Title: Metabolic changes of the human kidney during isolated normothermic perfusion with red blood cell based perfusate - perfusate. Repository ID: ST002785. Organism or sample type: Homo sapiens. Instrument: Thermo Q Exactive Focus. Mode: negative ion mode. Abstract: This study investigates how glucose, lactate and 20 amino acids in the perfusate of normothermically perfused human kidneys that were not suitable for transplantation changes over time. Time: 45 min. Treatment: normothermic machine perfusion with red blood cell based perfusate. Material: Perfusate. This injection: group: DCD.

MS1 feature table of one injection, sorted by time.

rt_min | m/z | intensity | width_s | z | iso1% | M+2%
12.48 | 119.061 | 4.8e4 | 5 | - | - | -
12.48 | 244.962 | 4.0e4 | 3 | - | - | -
12.48 | 369.980 | 3.2e4 | 2 | - | - | -
12.49 | 485.003 | 1.2e5 | 12 | - | - | -
12.49 | 184.995 | 5.6e4 | 3 | - | - | -
12.50 | 403.000 | 3.0e5 | 13 | - | - | -
12.50 | 427.858 | 1.4e5 | 7 | - | - | -
12.50 | 396.889 | 1.0e5 | 14 | - | - | -
12.50 | 76.979 | 7.2e4 | 10 | - | - | -
12.50 | 143.071 | 5.1e4 | 3 | - | - | -
12.50 | 480.904 | 1.8e5 | 10 | - | - | -
12.50 | 322.995 | 7.3e4 | 7 | - | - | -
12.50 | 460.830 | 6.9e4 | 5 | - | - | -
12.51 | 417.870 | 1.1e5 | 9 | - | - | -
12.51 | 123.021 | 5.2e4 | 10 | - | - | -
12.51 | 98.980 | 3.9e4 | 7 | - | - | -
12.51 | 260.976 | 1.7e5 | 20 | - | - | -
12.51 | 618.827 | 5.0e4 | 7 | - | - | -
12.51 | 590.967 | 4.9e4 | 8 | - | - | -
12.51 | 113.024 | 3.6e4 | 6 | - | - | -
12.52 | 223.111 | 7.6e4 | 8 | - | - | -
12.52 | 349.099 | 4.1e4 | 3 | - | - | -
12.52 | 154.062 | 2.1e5 | 26 | - | - | -
12.52 | 426.961 | 1.7e5 | 11 | - | - | -
12.52 | 442.992 | 1.5e5 | 10 | - | - | -
12.52 | 373.010 | 1.4e5 | 13 | - | - | -
12.52 | 395.888 | 1.0e5 | 15 | - | - | -
12.52 | 508.964 | 9.3e4 | 6 | - | - | -
12.52 | 118.927 | 9.1e4 | 8 | - | - | -
12.52 | 418.871 | 8.9e4 | 10 | - | - | -
12.52 | 466.909 | 5.7e4 | 4 | - | - | -
12.52 | 424.853 | 5.5e4 | 3 | - | - | -
12.52 | 524.996 | 5.0e4 | 3 | - | - | -
12.52 | 306.876 | 4.7e4 | 3 | - | - | -
12.52 | 337.236 | 4.0e4 | 3 | - | - | -
12.53 | 450.980 | 3.1e5 | 14 | - | - | -
12.53 | 438.849 | 2.7e5 | 20 | - | - | -
12.53 | 429.106 | 2.4e5 | 25 | - | - | -
12.53 | 636.794 | 2.3e5 | 18 | - | - | -
12.53 | 362.924 | 2.2e5 | 17 | - | - | -
12.53 | 116.972 | 1.6e5 | 12 | - | - | -
12.53 | 684.856 | 1.4e5 | 14 | - | - | -
12.53 | 562.907 | 1.1e5 | 10 | - | - | -
12.53 | 670.011 | 9.6e4 | 13 | - | - | -
12.53 | 548.912 | 8.8e4 | 11 | - | - | -
12.53 | 101.011 | 8.8e4 | 8 | - | - | -
12.53 | 222.929 | 6.8e4 | 6 | - | - | -
12.53 | 140.009 | 6.8e4 | 5 | - | - | -
12.53 | 468.860 | 6.3e4 | 2 | - | - | -
12.53 | 452.064 | 5.3e4 | 5 | - | - | -
12.53 | 376.874 | 4.8e4 | 2 | - | - | -
12.53 | 681.968 | 4.4e4 | 4 | - | - | -
12.53 | 317.977 | 7.1e4 | 11 | - | - | -
12.53 | 500.874 | 7.0e4 | 6 | - | - | -
12.53 | 266.963 | 4.0e4 | 2 | - | - | -
12.54 | 347.020 | 9.2e4 | 13 | - | - | -
12.54 | 279.066 | 4.1e4 | 1 | - | - | -
12.54 | 568.915 | 1.8e5 | 12 | - | - | -
12.54 | 566.028 | 1.6e5 | 23 | - | - | -
12.54 | 362.949 | 1.6e5 | 13 | - | - | -
12.54 | 128.005 | 1.3e5 | 15 | - | - | -
12.54 | 160.936 | 1.3e5 | 12 | - | - | -
12.54 | 181.072 | 1.1e5 | 7 | - | - | -
12.54 | 410.887 | 8.7e4 | 7 | - | - | -
12.54 | 452.080 | 7.8e4 | 15 | - | - | -
12.54 | 76.970 | 6.1e4 | 6 | - | - | -
12.54 | 576.973 | 5.6e4 | 5 | - | - | -
12.54 | 554.070 | 5.2e4 | 2 | - | - | -
12.55 | 451.889 | 1.2e5 | 8 | - | - | -
12.55 | 282.957 | 1.1e5 | 13 | - | - | -
12.55 | 472.067 | 8.8e4 | 5 | - | - | -
12.55 | 440.898 | 8.7e4 | 5 | - | - | -
12.55 | 766.857 | 7.9e4 | 14 | - | - | -
12.55 | 366.946 | 7.1e4 | 4 | - | - | -
12.55 | 428.932 | 7.1e4 | 5 | - | - | -
12.55 | 738.996 | 5.7e4 | 5 | - | - | -
12.55 | 188.059 | 4.6e4 | 3 | - | - | -
12.55 | 644.908 | 4.5e4 | 9 | - | - | -
12.55 | 502.886 | 4.2e4 | 4 | - | - | -
12.55 | 85.029 | 4.1e4 | 3 | - | - | -
12.55 | 166.994 | 2.7e5 | 23 | - | - | -
12.55 | 100.010 | 2.6e5 | 28 | - | - | -
12.55 | 389.031 | 1.2e5 | 11 | - | - | -
12.55 | 149.072 | 9.2e4 | 23 | - | - | -
12.55 | 162.978 | 9.2e4 | 10 | - | - | -
12.55 | 123.056 | 8.5e4 | 14 | - | - | -
12.55 | 407.948 | 7.4e4 | 5 | - | - | -
12.55 | 124.040 | 7.2e4 | 170 | - | - | -
12.55 | 478.841 | 7.2e4 | 9 | - | - | -
12.55 | 97.027 | 7.1e4 | 10 | - | - | -
12.55 | 87.045 | 7.0e4 | 5 | - | - | -
12.55 | 337.925 | 5.6e4 | 3 | - | - | -
12.55 | 378.927 | 5.4e4 | 3 | - | - | -
12.55 | 142.245 | 5.0e4 | 5 | - | - | -
12.56 | 628.935 | 2.8e5 | 12 | 1 | 15 | -
12.56 | 143.023 | 1.9e5 | 17 | - | - | -
12.56 | 82.003 | 1.6e5 | 10 | - | - | -
12.56 | 151.051 | 1.1e5 | 26 | - | - | -
12.56 | 147.066 | 9.7e4 | 30 | - | - | -
12.56 | 503.882 | 9.6e4 | 10 | - | - | -
12.56 | 280.968 | 6.0e4 | 16 | - | - | -
12.56 | 139.804 | 5.1e4 | 3 | - | - | -
12.57 | 434.949 | 2.7e5 | 12 | - | - | -
12.57 | 331.000 | 1.4e5 | 11 | - | - | -
12.57 | 606.953 | 1.4e5 | 10 | - | - | -
12.57 | 330.989 | 1.3e5 | 12 | - | - | -
12.57 | 656.995 | 1.3e5 | 8 | - | - | -
12.57 | 710.936 | 9.6e4 | 7 | - | - | -
12.57 | 542.833 | 8.3e4 | 14 | - | - | -
12.57 | 96.977 | 7.0e4 | 20 | - | - | -
12.57 | 194.410 | 5.7e4 | 5 | - | - | -
12.57 | 76.978 | 4.9e4 | 9 | - | - | -
12.57 | 532.088 | 3.1e5 | 13 | - | - | -
12.57 | 510.106 | 2.4e5 | 17 | - | - | -
12.57 | 145.970 | 1.2e5 | 12 | - | - | -
12.57 | 412.966 | 1.0e5 | 11 | - | - | -
12.57 | 630.914 | 7.3e4 | 9 | - | - | -
12.57 | 364.961 | 7.3e4 | 5 | - | - | -
12.57 | 444.927 | 6.1e4 | 5 | - | - | -
12.57 | 396.911 | 6.0e4 | 5 | - | - | -
12.57 | 119.000 | 5.8e4 | 25 | - | - | -
12.57 | 118.969 | 5.2e4 | 7 | - | - | -
12.57 | 441.912 | 4.3e4 | 2 | - | - | -
12.58 | 406.888 | 2.3e5 | 19 | - | - | -
12.58 | 140.981 | 1.7e5 | 4 | - | - | -
12.58 | 154.947 | 1.5e5 | 12 | - | - | -
12.58 | 532.983 | 1.5e5 | 12 | - | - | -
12.58 | 516.952 | 1.4e5 | 10 | - | - | -
12.58 | 614.090 | 1.1e5 | 8 | - | - | -
12.58 | 314.969 | 9.1e4 | 13 | - | - | -
12.58 | 499.873 | 8.3e4 | 16 | - | - | -
12.58 | 389.005 | 7.9e4 | 13 | - | - | -
12.58 | 486.912 | 2.6e5 | 13 | - | - | -
12.58 | 143.991 | 1.9e5 | 16 | - | - | -
12.58 | 232.979 | 1.6e5 | 10 | - | - | -
12.58 | 197.012 | 1.0e5 | 4 | - | - | -
12.58 | 522.831 | 9.4e4 | 17 | - | - | -
12.58 | 624.836 | 8.5e4 | 8 | - | - | -
12.58 | 169.011 | 7.2e4 | 6 | - | - | -
12.58 | 448.950 | 6.8e4 | 5 | - | - | -
12.58 | 552.035 | 5.9e4 | 2 | - | - | -
12.59 | 346.929 | 1.7e5 | 12 | - | - | -
12.59 | 423.928 | 1.2e5 | 3 | - | - | -
12.59 | 159.078 | 1.0e5 | 20 | - | - | -
12.59 | 492.891 | 9.6e4 | 12 | - | - | -
12.59 | 462.880 | 8.2e4 | 7 | - | - | -
12.59 | 137.036 | 8.0e4 | 11 | - | - | -
12.59 | 307.002 | 5.4e4 | 6 | - | - | -
12.59 | 376.907 | 5.3e4 | 11 | - | - | -
12.59 | 662.874 | 1.5e5 | 12 | - | - | -
12.59 | 144.024 | 1.5e5 | 18 | - | - | -
12.59 | 652.896 | 9.4e4 | 5 | - | - | -
12.59 | 168.980 | 7.2e4 | 4 | - | - | -
12.59 | 614.985 | 7.2e4 | 9 | - | - | -
12.59 | 192.911 | 7.0e4 | 17 | - | - | -
12.59 | 516.922 | 7.0e4 | 3 | - | - | -
12.59 | 116.035 | 5.2e4 | 5 | - | - | -
12.59 | 113.993 | 4.6e4 | 10 | - | - | -
12.59 | 752.013 | 4.3e4 | 3 | - | - | -
12.59 | 266.963 | 4.0e4 | 3 | - | - | -
12.60 | 551.032 | 2.8e5 | 11 | - | - | -
12.60 | 509.022 | 2.5e5 | 11 | - | - | -
12.60 | 411.991 | 1.7e5 | 11 | - | - | -
12.60 | 570.894 | 1.3e5 | 11 | - | - | -
12.60 | 114.934 | 1.3e5 | 15 | - | - | -
12.60 | 428.022 | 1.2e5 | 11 | - | - | -
12.60 | 159.939 | 1.2e5 | 19 | - | - | -
12.60 | 430.099 | 1.1e5 | 8 | - | - | -
12.60 | 330.964 | 1.1e5 | 15 | - | - | -
12.60 | 173.958 | 1.0e5 | 13 | - | - | -
12.60 | 76.979 | 8.4e4 | 5 | - | - | -
12.60 | 718.795 | 7.9e4 | 16 | - | - | -
12.60 | 237.036 | 5.9e4 | 16 | - | - | -
12.60 | 214.911 | 3.6e4 | 2 | - | - | -
12.60 | 156.998 | 2.1e5 | 12 | - | - | -
12.60 | 588.009 | 1.7e5 | 23 | - | - | -
12.60 | 178.928 | 1.3e5 | 26 | - | - | -
12.60 | 471.009 | 1.0e5 | 8 | - | - | -
12.60 | 127.996 | 1.0e5 | 18 | - | - | -
12.60 | 418.893 | 7.3e4 | 6 | - | - | -
12.60 | 396.971 | 7.0e4 | 15 | - | - | -
12.60 | 474.942 | 6.9e4 | 10 | - | - | -
12.60 | 340.990 | 6.9e4 | 17 | - | - | -
12.60 | 706.836 | 6.3e4 | 3 | - | - | -
12.60 | 241.217 | 4.3e4 | 2 | - | - | -
12.60 | 111.020 | 3.9e4 | 3 | - | - | -
12.61 | 248.960 | 1.1e5 | 12 | - | - | -
12.61 | 362.898 | 8.1e4 | 17 | - | - | -
12.61 | 598.954 | 7.7e4 | 11 | - | - | -
12.61 | 650.916 | 7.4e4 | 8 | - | - | -
12.61 | 250.145 | 6.7e4 | 15 | - | - | -
12.61 | 312.880 | 5.1e4 | 13 | - | - | -
12.61 | 265.148 | 4.5e4 | 4 | - | - | -
12.61 | 602.854 | 2.6e5 | 13 | - | - | -
12.61 | 195.906 | 2.2e5 | 17 | - | - | -
12.61 | 470.033 | 1.7e5 | 12 | - | - | -
12.61 | 96.976 | 1.2e5 | 11 | - | - | -
12.61 | 446.881 | 8.4e4 | 11 | - | - | -
12.61 | 76.970 | 8.3e4 | 9 | - | - | -
12.61 | 494.970 | 7.6e4 | 14 | - | - | -
